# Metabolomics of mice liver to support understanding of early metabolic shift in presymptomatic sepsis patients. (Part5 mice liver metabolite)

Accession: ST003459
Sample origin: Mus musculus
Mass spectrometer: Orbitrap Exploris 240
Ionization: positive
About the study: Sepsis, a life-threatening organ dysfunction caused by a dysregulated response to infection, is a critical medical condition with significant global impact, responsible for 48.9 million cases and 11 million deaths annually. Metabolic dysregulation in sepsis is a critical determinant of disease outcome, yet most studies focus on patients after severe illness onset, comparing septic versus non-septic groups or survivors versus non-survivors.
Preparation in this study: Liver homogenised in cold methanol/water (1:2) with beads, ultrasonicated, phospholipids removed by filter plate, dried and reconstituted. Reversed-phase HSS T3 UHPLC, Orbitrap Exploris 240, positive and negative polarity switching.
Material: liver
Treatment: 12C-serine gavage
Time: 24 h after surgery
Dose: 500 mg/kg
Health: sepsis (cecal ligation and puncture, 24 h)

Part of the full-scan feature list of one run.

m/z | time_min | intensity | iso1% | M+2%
628.499 | 12.72 | 3.0e5 | 32 | -
103.050 | 12.72 | 7.6e4 | - | -
543.842 | 12.72 | 7.6e4 | - | -
608.385 | 12.72 | 6.7e4 | - | -
267.268 | 12.72 | 6.1e4 | - | -
135.969 | 12.72 | 5.8e4 | - | -
670.233 | 12.72 | 5.8e4 | - | -
278.246 | 12.72 | 5.5e4 | - | -
73.969 | 12.73 | 7.4e4 | - | -
207.159 | 12.73 | 7.1e4 | - | -
193.970 | 12.73 | 7.0e4 | - | -
600.697 | 12.74 | 9.2e4 | - | -
197.154 | 12.74 | 7.3e4 | - | -
150.112 | 12.74 | 6.8e4 | - | -
331.889 | 12.75 | 7.4e4 | - | -
291.195 | 12.75 | 6.8e4 | - | -
431.777 | 12.75 | 6.4e4 | - | -
88.022 | 12.75 | 6.1e4 | - | -
196.126 | 12.75 | 5.8e4 | - | -
206.988 | 12.75 | 5.5e4 | - | -
528.768 | 12.76 | 5.6e4 | - | -
584.473 | 12.77 | 3.8e5 | 36 | -
446.802 | 12.77 | 7.0e4 | - | -
614.484 | 12.77 | 6.7e4 | - | -
483.816 | 12.77 | 6.5e4 | - | -
453.859 | 12.77 | 6.5e4 | - | -
477.301 | 12.79 | 9.4e4 | - | -
716.436 | 12.79 | 6.7e4 | - | -
192.008 | 12.79 | 6.2e4 | - | -
103.075 | 12.79 | 6.1e4 | - | -
313.310 | 12.80 | 7.2e4 | - | -
183.174 | 12.80 | 6.5e4 | - | -
246.178 | 12.80 | 6.3e4 | - | -
587.868 | 12.80 | 6.2e4 | - | -
142.086 | 12.80 | 5.4e4 | - | -
285.221 | 12.81 | 1.0e5 | - | -
337.271 | 12.81 | 8.2e4 | - | -
631.392 | 12.81 | 6.7e4 | - | -
564.359 | 12.81 | 6.5e4 | - | -
279.232 | 12.81 | 6.3e4 | - | -
397.271 | 12.81 | 5.7e4 | - | -
163.112 | 12.81 | 5.6e4 | - | -
540.447 | 12.82 | 4.5e5 | 32 | -
579.361 | 12.82 | 7.1e4 | - | -
89.964 | 12.82 | 6.7e4 | - | -
237.221 | 12.82 | 6.4e4 | - | -
88.087 | 12.82 | 5.8e4 | - | -
184.144 | 12.82 | 5.3e4 | - | -
369.384 | 12.83 | 7.2e4 | - | -
336.311 | 12.83 | 5.5e4 | - | -
625.588 | 12.84 | 7.9e4 | - | -
760.463 | 12.84 | 6.0e4 | - | -
119.086 | 12.85 | 5.6e4 | - | -
445.120 | 12.86 | 9.2e4 | - | -
109.065 | 12.86 | 7.4e4 | - | -
601.375 | 12.86 | 6.7e4 | - | -
804.488 | 12.86 | 6.5e4 | - | -
502.840 | 12.86 | 6.4e4 | - | -
496.421 | 12.87 | 4.8e5 | 33 | -
494.173 | 12.87 | 8.2e4 | - | -
207.174 | 12.87 | 5.4e4 | - | -
716.551 | 12.88 | 7.8e4 | - | -
632.277 | 12.88 | 6.1e4 | - | -
143.107 | 12.89 | 5.5e4 | - | -
187.133 | 12.91 | 7.3e4 | - | -
359.243 | 12.91 | 6.9e4 | - | -
300.290 | 12.91 | 6.5e4 | - | -
177.956 | 12.91 | 6.0e4 | - | -
556.442 | 12.91 | 5.8e4 | - | -
154.123 | 12.92 | 7.4e4 | - | -
304.261 | 12.93 | 2.8e5 | - | -
700.261 | 12.93 | 6.4e4 | - | -
452.395 | 12.94 | 3.6e5 | 27 | -
672.526 | 12.94 | 1.1e5 | - | -
127.112 | 12.94 | 7.9e4 | - | -
131.070 | 12.94 | 5.9e4 | - | -
408.368 | 12.95 | 1.4e5 | - | -
472.780 | 12.95 | 8.0e4 | - | -
503.799 | 12.95 | 6.8e4 | - | -
315.253 | 12.96 | 7.8e4 | - | -
89.964 | 12.96 | 7.3e4 | - | -
207.159 | 12.96 | 6.3e4 | - | -
684.203 | 12.96 | 5.9e4 | - | -
245.051 | 12.96 | 5.6e4 | - | -
136.990 | 12.97 | 9.3e4 | - | -
213.185 | 12.97 | 7.1e4 | - | -
631.392 | 12.97 | 5.4e4 | - | -
361.222 | 12.98 | 7.6e4 | - | -
127.075 | 12.98 | 7.1e4 | - | -
184.133 | 12.98 | 6.9e4 | - | -
287.269 | 12.98 | 5.5e4 | - | -
628.499 | 12.99 | 2.0e5 | - | -
808.576 | 12.99 | 1.7e5 | - | -
373.311 | 12.99 | 8.3e4 | - | -
144.983 | 12.99 | 7.0e4 | - | -
135.102 | 12.99 | 6.5e4 | - | -
123.055 | 12.99 | 6.0e4 | - | -
148.977 | 12.99 | 5.6e4 | - | -
806.570 | 13.00 | 5.1e5 | - | -
239.237 | 13.00 | 2.8e5 | - | -
415.211 | 13.00 | 7.6e4 | - | -
397.272 | 13.00 | 7.5e4 | - | -
185.154 | 13.00 | 5.8e4 | - | -
683.543 | 13.02 | 3.7e5 | 48 | -
388.323 | 13.02 | 1.6e5 | - | -
379.263 | 13.02 | 1.4e5 | - | -
760.577 | 13.02 | 1.4e5 | - | -
257.247 | 13.02 | 1.0e5 | - | -
357.281 | 13.02 | 9.4e4 | - | -
601.374 | 13.02 | 8.2e4 | - | -
343.296 | 13.02 | 7.3e4 | - | -
144.102 | 13.02 | 6.3e4 | - | -
362.327 | 13.03 | 4.2e5 | 25 | -
374.307 | 13.03 | 2.8e5 | - | -
279.232 | 13.03 | 7.8e4 | - | -
97.101 | 13.03 | 7.3e4 | - | -
225.185 | 13.03 | 6.7e4 | - | -
760.464 | 13.03 | 6.3e4 | - | -
268.227 | 13.03 | 5.5e4 | - | -
807.573 | 13.04 | 3.0e5 | - | -
270.279 | 13.04 | 1.3e5 | - | -
393.278 | 13.04 | 8.4e4 | - | -
521.829 | 13.04 | 8.3e4 | - | -
143.070 | 13.04 | 7.6e4 | - | -
297.242 | 13.04 | 7.0e4 | - | -
190.988 | 13.04 | 6.7e4 | - | -
535.335 | 13.05 | 8.6e4 | - | -
477.301 | 13.05 | 7.7e4 | - | -
467.301 | 13.05 | 7.1e4 | - | -
315.134 | 13.05 | 6.2e4 | - | -
154.123 | 13.05 | 5.9e4 | - | -
106.086 | 13.05 | 5.7e4 | - | -
233.175 | 13.05 | 5.5e4 | - | -
584.473 | 13.06 | 2.2e5 | 39 | -
394.352 | 13.06 | 7.6e4 | - | -
448.349 | 13.06 | 7.2e4 | - | -
518.812 | 13.06 | 6.4e4 | - | -
148.097 | 13.06 | 6.0e4 | - | -
328.012 | 13.06 | 6.0e4 | - | -
331.889 | 13.06 | 5.6e4 | - | -
230.890 | 13.06 | 5.5e4 | - | -
503.799 | 13.07 | 7.4e4 | - | -
246.178 | 13.07 | 6.5e4 | - | -
196.126 | 13.07 | 6.2e4 | - | -
579.362 | 13.08 | 7.9e4 | - | -
632.277 | 13.08 | 7.6e4 | - | -
148.977 | 13.08 | 5.8e4 | - | -
267.268 | 13.08 | 5.4e4 | - | -
481.890 | 13.09 | 9.7e4 | - | -
230.183 | 13.09 | 7.2e4 | - | -
502.840 | 13.09 | 6.7e4 | - | -
237.221 | 13.09 | 5.8e4 | - | -
716.552 | 13.10 | 7.2e4 | - | -
631.392 | 13.10 | 7.1e4 | - | -
133.960 | 13.10 | 6.3e4 | - | -
313.178 | 13.10 | 6.1e4 | - | -
157.084 | 13.10 | 5.5e4 | - | -
540.447 | 13.11 | 2.7e5 | 31 | -
281.912 | 13.11 | 1.2e5 | - | -
88.022 | 13.11 | 8.2e4 | - | -
172.170 | 13.11 | 7.1e4 | - | -
220.935 | 13.11 | 5.5e4 | - | -
564.359 | 13.12 | 6.8e4 | - | -
313.310 | 13.12 | 5.6e4 | - | -
70.073 | 13.14 | 7.8e4 | - | -
287.269 | 13.14 | 6.5e4 | - | -
700.261 | 13.14 | 6.4e4 | - | -
672.525 | 13.15 | 1.4e5 | - | -
365.303 | 13.15 | 7.2e4 | - | -
556.442 | 13.15 | 5.4e4 | - | -
141.001 | 13.15 | 5.4e4 | - | -
337.932 | 13.16 | 7.1e4 | - | -
343.296 | 13.16 | 5.6e4 | - | -
446.802 | 13.17 | 6.6e4 | - | -
207.174 | 13.17 | 6.1e4 | - | -
469.296 | 13.18 | 6.8e4 | - | -
653.406 | 13.18 | 6.1e4 | - | -
628.499 | 13.19 | 2.0e5 | 44 | -
380.301 | 13.19 | 6.6e4 | - | -
472.781 | 13.19 | 5.9e4 | - | -
113.096 | 13.20 | 8.5e4 | - | -
452.394 | 13.21 | 2.3e5 | - | -
491.309 | 13.22 | 8.8e4 | - | -
691.351 | 13.22 | 8.1e4 | - | -
244.227 | 13.22 | 7.7e4 | - | -
285.298 | 13.23 | 8.0e4 | - | -
206.988 | 13.23 | 7.0e4 | - | -
207.138 | 13.23 | 5.6e4 | - | -
337.271 | 13.25 | 7.4e4 | - | -
183.174 | 13.25 | 7.2e4 | - | -
89.964 | 13.25 | 6.9e4 | - | -
397.272 | 13.25 | 5.9e4 | - | -
153.127 | 13.26 | 6.5e4 | - | -
142.086 | 13.26 | 5.6e4 | - | -
584.473 | 13.27 | 2.5e5 | 29 | -
408.368 | 13.27 | 1.2e5 | - | -
253.143 | 13.27 | 6.7e4 | - | -
144.983 | 13.27 | 5.8e4 | - | -
181.987 | 13.28 | 9.5e4 | - | -
359.243 | 13.28 | 8.1e4 | - | -
556.442 | 13.28 | 7.9e4 | - | -
190.988 | 13.28 | 7.8e4 | - | -
258.215 | 13.28 | 7.7e4 | - | -
249.206 | 13.28 | 7.6e4 | - | -
230.183 | 13.28 | 7.6e4 | - | -
174.962 | 13.28 | 7.5e4 | - | -
143.107 | 13.28 | 6.6e4 | - | -
233.175 | 13.28 | 6.2e4 | - | -
93.070 | 13.28 | 6.2e4 | - | -
551.346 | 13.28 | 6.0e4 | - | -
193.970 | 13.29 | 7.0e4 | - | -
185.154 | 13.29 | 6.7e4 | - | -
106.086 | 13.29 | 6.2e4 | - | -
184.133 | 13.29 | 6.0e4 | - | -
241.142 | 13.29 | 5.7e4 | - | -
540.447 | 13.31 | 2.5e5 | 42 | -
656.495 | 13.31 | 6.6e4 | - | -
268.227 | 13.31 | 6.1e4 | - | -
448.350 | 13.31 | 5.4e4 | - | -
279.232 | 13.32 | 7.3e4 | - | -
135.969 | 13.32 | 5.9e4 | - | -
440.268 | 13.32 | 5.5e4 | - | -
477.301 | 13.33 | 1.0e5 | - | -
119.086 | 13.33 | 7.1e4 | - | -
168.102 | 13.33 | 6.7e4 | - | -
543.842 | 13.33 | 6.7e4 | - | -
148.977 | 13.33 | 6.7e4 | - | -
152.969 | 13.33 | 6.6e4 | - | -
129.048 | 13.33 | 6.2e4 | - | -
579.362 | 13.34 | 7.9e4 | - | -
213.160 | 13.34 | 7.8e4 | - | -
518.812 | 13.34 | 7.0e4 | - | -
193.159 | 13.34 | 6.7e4 | - | -
246.178 | 13.34 | 6.2e4 | - | -
237.185 | 13.37 | 7.6e4 | - | -
326.147 | 13.37 | 7.5e4 | - | -
282.204 | 13.37 | 7.1e4 | - | -
512.795 | 13.38 | 9.2e4 | - | -
804.489 | 13.38 | 8.6e4 | - | -
136.990 | 13.38 | 7.0e4 | - | -
496.421 | 13.39 | 3.0e5 | 30 | -
332.289 | 13.39 | 6.6e4 | - | -
172.170 | 13.39 | 6.2e4 | - | -
350.327 | 13.39 | 6.2e4 | - | -
195.101 | 13.39 | 5.4e4 | - | -
206.988 | 13.40 | 7.8e4 | - | -
127.112 | 13.40 | 7.1e4 | - | -
448.350 | 13.40 | 6.6e4 | - | -
253.946 | 13.40 | 6.5e4 | - | -
337.932 | 13.40 | 6.2e4 | - | -
183.174 | 13.40 | 6.0e4 | - | -
612.468 | 13.41 | 1.1e5 | - | -
109.065 | 13.41 | 7.3e4 | - | -
369.384 | 13.41 | 7.0e4 | - | -
287.269 | 13.41 | 6.1e4 | - | -
133.960 | 13.41 | 5.8e4 | - | -
361.222 | 13.42 | 6.7e4 | - | -
141.001 | 13.42 | 5.5e4 | - | -
452.395 | 13.43 | 2.1e5 | - | -
701.410 | 13.43 | 7.5e4 | - | -
70.073 | 13.43 | 6.7e4 | - | -
184.133 | 13.43 | 6.2e4 | - | -
397.271 | 13.44 | 6.7e4 | - | -
600.698 | 13.44 | 6.7e4 | - | -
143.107 | 13.44 | 6.1e4 | - | -
246.862 | 13.45 | 7.1e4 | - | -
150.113 | 13.45 | 6.3e4 | - | -
152.969 | 13.45 | 6.3e4 | - | -
257.248 | 13.45 | 6.2e4 | - | -
230.183 | 13.45 | 6.2e4 | - | -
557.850 | 13.45 | 6.0e4 | - | -
440.267 | 13.45 | 5.6e4 | - | -
313.178 | 13.46 | 7.1e4 | - | -
67.054 | 13.46 | 5.9e4 | - | -
408.368 | 13.47 | 1.1e5 | - | -
332.290 | 13.47 | 6.0e4 | - | -
153.127 | 13.49 | 7.4e4 | - | -
564.359 | 13.49 | 6.4e4 | - | -
568.442 | 13.50 | 1.2e5 | - | -
347.125 | 13.50 | 7.5e4 | - | -
187.133 | 13.50 | 7.4e4 | - | -
229.143 | 13.50 | 6.6e4 | - | -
215.126 | 13.50 | 6.3e4 | - | -
155.047 | 13.50 | 6.1e4 | - | -
694.496 | 13.51 | 1.0e5 | - | -
691.351 | 13.51 | 7.1e4 | - | -
439.379 | 13.51 | 7.1e4 | - | -
142.123 | 13.51 | 5.5e4 | - | -
225.185 | 13.51 | 5.4e4 | - | -
85.101 | 13.52 | 7.6e4 | - | -
653.407 | 13.52 | 7.1e4 | - | -
427.391 | 13.53 | 2.2e5 | - | -
469.365 | 13.53 | 1.7e5 | 39 | -
197.154 | 13.53 | 7.9e4 | - | -
270.279 | 13.53 | 7.5e4 | - | -
469.329 | 13.53 | 6.3e4 | - | -
148.097 | 13.53 | 6.2e4 | - | -
446.802 | 13.53 | 5.9e4 | - | -
430.375 | 13.54 | 1.3e5 | - | -
103.075 | 13.54 | 8.4e4 | - | -
237.221 | 13.55 | 8.2e4 | - | -
565.855 | 13.55 | 7.3e4 | - | -
150.112 | 13.55 | 6.8e4 | - | -
190.988 | 13.55 | 6.6e4 | - | -
350.327 | 13.55 | 6.4e4 | - | -
154.123 | 13.55 | 6.2e4 | - | -
804.489 | 13.55 | 6.0e4 | - | -
303.289 | 13.56 | 1.5e5 | - | -
579.361 | 13.56 | 7.1e4 | - | -
508.457 | 13.56 | 6.9e4 | - | -
700.261 | 13.56 | 6.5e4 | - | -
503.799 | 13.57 | 6.3e4 | - | -
440.869 | 13.57 | 5.8e4 | - | -
319.284 | 13.57 | 5.6e4 | - | -
554.410 | 13.57 | 5.3e4 | - | -
609.380 | 13.58 | 8.8e4 | - | -
244.227 | 13.58 | 6.1e4 | - | -
524.415 | 13.59 | 1.3e5 | - | -
326.147 | 13.59 | 6.7e4 | - | -
213.185 | 13.59 | 6.0e4 | - | -
570.458 | 13.59 | 5.7e4 | - | -
233.175 | 13.59 | 5.5e4 | - | -
469.296 | 13.61 | 6.7e4 | - | -
467.301 | 13.61 | 6.3e4 | - | -
431.777 | 13.61 | 6.2e4 | - | -
253.946 | 13.61 | 5.9e4 | - | -
196.126 | 13.61 | 5.5e4 | - | -
429.373 | 13.62 | 3.3e5 | - | -
177.956 | 13.62 | 7.2e4 | - | -
225.185 | 13.62 | 7.0e4 | - | -
183.174 | 13.62 | 7.0e4 | - | -
313.178 | 13.62 | 6.8e4 | - | -
337.932 | 13.62 | 6.5e4 | - | -
445.288 | 13.62 | 6.3e4 | - | -
337.272 | 13.63 | 7.1e4 | - | -
111.080 | 13.64 | 8.4e4 | - | -
291.195 | 13.64 | 7.9e4 | - | -
760.463 | 13.64 | 7.9e4 | - | -
220.935 | 13.64 | 6.8e4 | - | -
702.214 | 13.65 | 9.2e4 | - | -
136.990 | 13.65 | 6.9e4 | - | -
609.882 | 13.65 | 6.5e4 | - | -
267.158 | 13.65 | 6.0e4 | - | -
241.180 | 13.65 | 5.5e4 | - | -
716.552 | 13.66 | 8.7e4 | - | -
131.070 | 13.66 | 8.1e4 | - | -
481.891 | 13.66 | 7.0e4 | - | -
218.211 | 13.66 | 6.8e4 | - | -
361.222 | 13.66 | 6.2e4 | - | -
573.359 | 13.66 | 5.9e4 | - | -
422.311 | 13.66 | 5.7e4 | - | -
402.358 | 13.66 | 5.4e4 | - | -
511.327 | 13.67 | 7.6e4 | - | -
448.350 | 13.68 | 5.4e4 | - | -
600.698 | 13.69 | 7.0e4 | - | -
172.170 | 13.69 | 6.6e4 | - | -
215.070 | 13.69 | 5.9e4 | - | -
114.055 | 13.69 | 5.7e4 | - | -
369.240 | 13.69 | 5.4e4 | - | -
480.390 | 13.70 | 8.5e4 | - | -
513.416 | 13.70 | 5.7e4 | - | -
672.525 | 13.72 | 1.1e5 | - | -
270.279 | 13.72 | 7.3e4 | - | -
518.812 | 13.72 | 6.7e4 | - | -
237.185 | 13.72 | 6.7e4 | - | -
287.269 | 13.72 | 6.1e4 | - | -
535.335 | 13.73 | 1.0e5 | - | -
139.075 | 13.73 | 8.5e4 | - | -
279.232 | 13.73 | 7.3e4 | - | -
343.296 | 13.73 | 6.1e4 | - | -
144.983 | 13.74 | 6.7e4 | - | -
154.123 | 13.74 | 6.1e4 | - | -
319.284 | 13.74 | 5.9e4 | - | -
196.126 | 13.74 | 5.6e4 | - | -
477.301 | 13.75 | 8.9e4 | - | -
253.142 | 13.75 | 6.9e4 | - | -
158.118 | 13.75 | 6.2e4 | - | -
207.174 | 13.75 | 5.8e4 | - | -
631.895 | 13.75 | 5.5e4 | - | -
388.355 | 13.76 | 6.6e4 | - | -
348.311 | 13.76 | 6.6e4 | - | -
229.143 | 13.76 | 6.3e4 | - | -
357.300 | 13.76 | 5.5e4 | - | -
336.311 | 13.76 | 5.5e4 | - | -
379.282 | 13.77 | 8.2e4 | - | -
366.373 | 13.78 | 2.4e5 | 30 | -
628.499 | 13.78 | 1.6e5 | - | -
364.834 | 13.78 | 1.2e5 | - | -
503.799 | 13.78 | 7.3e4 | - | -
129.048 | 13.78 | 6.7e4 | - | -
265.253 | 13.78 | 6.7e4 | - | -
304.905 | 13.78 | 6.4e4 | - | -
187.133 | 13.78 | 5.8e4 | - | -
257.248 | 13.78 | 5.5e4 | - | -
103.050 | 13.79 | 7.4e4 | - | -
127.112 | 13.79 | 6.5e4 | - | -
106.086 | 13.79 | 6.3e4 | - | -
215.126 | 13.79 | 6.2e4 | - | -
300.290 | 13.80 | 7.2e4 | - | -
326.147 | 13.80 | 6.3e4 | - | -
